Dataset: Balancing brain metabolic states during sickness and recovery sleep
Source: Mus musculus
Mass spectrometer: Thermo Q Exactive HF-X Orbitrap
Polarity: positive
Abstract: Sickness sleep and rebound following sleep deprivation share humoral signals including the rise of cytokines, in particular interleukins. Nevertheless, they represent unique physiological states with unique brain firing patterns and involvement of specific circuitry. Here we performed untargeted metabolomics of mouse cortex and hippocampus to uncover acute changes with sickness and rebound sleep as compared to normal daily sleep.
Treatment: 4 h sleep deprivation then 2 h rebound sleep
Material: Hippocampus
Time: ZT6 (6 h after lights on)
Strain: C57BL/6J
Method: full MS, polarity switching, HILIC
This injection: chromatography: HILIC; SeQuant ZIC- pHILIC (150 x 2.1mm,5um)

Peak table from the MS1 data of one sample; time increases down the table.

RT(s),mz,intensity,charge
91,331.186,6.5e5,-
91,99.044,5.3e5,-
91,142.145,5.2e5,-
92,103.801,5.8e6,-
92,103.802,4.5e6,-
92,295.117,3.4e6,-
92,133.065,3.0e6,-
92,270.243,2.5e6,-
92,299.258,2.3e6,-
92,285.288,2.3e6,-
92,565.566,2.2e6,1
92,265.252,2.1e6,-
92,263.127,1.8e6,-
92,117.070,1.6e6,-
92,104.052,1.6e6,-
92,104.062,1.5e6,-
92,432.313,1.3e6,-
92,285.694,1.2e6,-
92,271.282,9.7e5,-
92,279.231,9.5e5,-
92,149.060,9.1e5,-
92,440.211,8.5e5,-
92,356.279,7.9e5,-
92,133.101,7.8e5,-
92,707.541,7.4e5,-
92,85.126,7.0e5,-
92,323.305,6.9e5,-
92,401.309,6.1e5,-
92,159.065,4.7e5,-
93,250.180,4.1e6,-
93,297.290,3.9e6,-
93,441.207,3.2e6,-
93,267.268,2.4e6,-
93,243.183,2.3e6,-
93,387.180,1.7e6,-
93,242.211,1.6e6,-
93,316.284,1.6e6,-
93,285.258,1.5e6,-
93,253.252,1.5e6,-
93,284.316,1.5e6,-
93,432.164,1.3e6,-
93,212.201,1.3e6,-
93,141.894,1.3e6,-
93,348.310,1.1e6,-
93,129.110,9.8e5,-
93,150.027,8.6e5,-
93,238.949,7.0e5,-
93,145.101,6.6e5,-
93,567.470,6.5e5,-
93,257.261,6.3e5,-
95,226.180,5.6e6,1
95,296.258,4.1e6,1
95,105.070,3.9e6,-
95,228.232,3.8e6,-
95,118.065,2.9e6,-
95,260.186,2.5e6,-
95,432.221,1.8e6,-
95,458.234,1.8e6,-
95,284.267,1.8e6,-
95,511.519,1.6e6,-
95,331.284,1.5e6,-
95,518.274,1.5e6,-
95,703.574,1.3e6,-
95,314.268,9.4e5,-
95,111.080,6.6e5,-
95,643.605,6.6e5,-
95,485.357,5.9e5,-
96,301.321,5.6e6,1
96,270.279,4.6e6,-
96,244.191,4.1e6,-
96,300.289,3.9e6,1
96,200.201,3.4e6,-
96,284.260,3.0e6,-
96,415.139,2.4e6,-
96,198.185,1.8e6,-
96,254.248,1.7e6,-
96,284.321,1.5e6,-
96,72.043,1.1e6,-
96,242.248,1.1e6,-
96,622.407,1.0e6,-
96,432.309,1.0e6,-
96,151.112,6.6e5,-
96,536.211,6.1e5,-
97,284.307,4.9e6,1
97,268.190,4.7e6,1
97,214.180,3.5e6,-
97,95.085,2.6e6,-
97,313.273,2.1e6,-
97,200.164,1.9e6,-
97,280.263,1.7e6,-
97,530.324,1.4e6,-
97,111.044,1.3e6,-
97,473.264,9.7e5,-
97,316.212,9.5e5,-
97,298.293,8.9e5,-
97,92.057,8.9e5,-
97,466.329,8.6e5,-
97,256.298,7.0e5,-
97,728.557,6.4e5,-
97,163.148,5.7e5,-
97,129.091,4.8e5,-
98,188.164,5.0e6,-
98,230.211,3.8e6,-
98,464.313,2.9e6,1
98,284.280,2.6e6,-
98,312.253,2.2e6,-
98,284.311,1.7e6,-
98,594.376,9.8e5,-
98,650.439,9.0e5,-
98,251.183,8.5e5,-
98,476.306,8.5e5,-
98,382.300,7.7e5,-
98,256.296,7.2e5,-
98,111.117,5.9e5,-
98,141.091,5.8e5,-
98,740.522,5.4e5,-
98,167.107,5.4e5,-
99,502.292,4.8e6,1
99,216.069,1.3e6,-
99,292.175,1.1e6,-
99,432.279,9.9e5,-
99,97.065,9.6e5,-
99,139.112,7.1e5,-
100,480.308,3.4e6,-
100,482.323,1.8e6,-
100,580.360,1.1e6,-
100,438.297,8.7e5,-
100,212.164,8.3e5,-
100,127.112,7.2e5,-
100,169.086,6.7e5,-
100,284.209,6.5e5,-
100,830.568,5.8e5,-
100,161.132,4.5e5,-
101,428.373,1.5e6,-
101,344.327,1.4e6,-
101,123.080,1.3e6,-
101,253.154,1.1e6,-
101,260.222,8.4e5,-
101,230.175,6.9e5,-
102,448.342,3.7e6,1
102,568.339,3.4e6,1
102,550.386,1.5e6,1
102,186.149,1.5e6,-
102,274.201,1.2e6,-
102,155.107,1.1e6,-
102,109.065,6.7e5,-
102,183.102,6.2e5,-
102,170.154,5.0e5,-
102,276.195,4.8e5,-
102,151.075,3.7e5,-
104,220.110,2.2e6,-
104,388.254,2.1e6,-
104,424.342,1.8e6,-
104,425.345,8.5e5,-
104,517.429,8.1e5,-
104,135.117,6.4e5,-
105,344.227,2.5e6,-
105,232.190,1.3e6,-
105,327.201,8.9e5,-
105,481.311,7.8e5,-
106,88.076,6.3e6,-
106,420.259,4.9e6,1
106,206.175,4.0e6,-
106,256.131,3.4e6,-
106,184.073,2.7e6,-
106,122.096,2.0e6,-
106,108.081,1.2e6,-
106,230.248,1.0e6,-
106,510.355,9.6e5,-
106,480.344,8.9e5,-
106,292.212,8.7e5,-
106,230.140,5.5e5,-
106,130.587,5.3e5,-
107,520.340,4.6e6,1
107,494.324,3.7e6,-
107,300.201,2.8e6,-
107,185.128,2.3e6,-
107,124.083,1.7e6,-
107,283.175,1.7e6,-
107,198.149,1.3e6,-
107,158.117,1.1e6,-
107,165.113,9.7e5,-
107,113.060,5.2e5,-
107,478.328,4.6e5,-
107,139.075,3.9e5,-
108,344.279,5.8e6,-
108,195.123,5.3e6,-
108,156.138,5.3e6,1
108,370.295,4.3e6,-
108,256.175,2.8e6,-
108,166.097,2.2e6,-
108,176.128,2.2e6,-
108,98.096,1.8e6,-
108,240.232,1.8e6,-
108,343.295,1.8e6,-
108,238.120,1.7e6,-
108,468.308,1.6e6,-
108,116.107,1.5e6,-
108,188.128,1.5e6,-
108,193.157,1.3e6,-
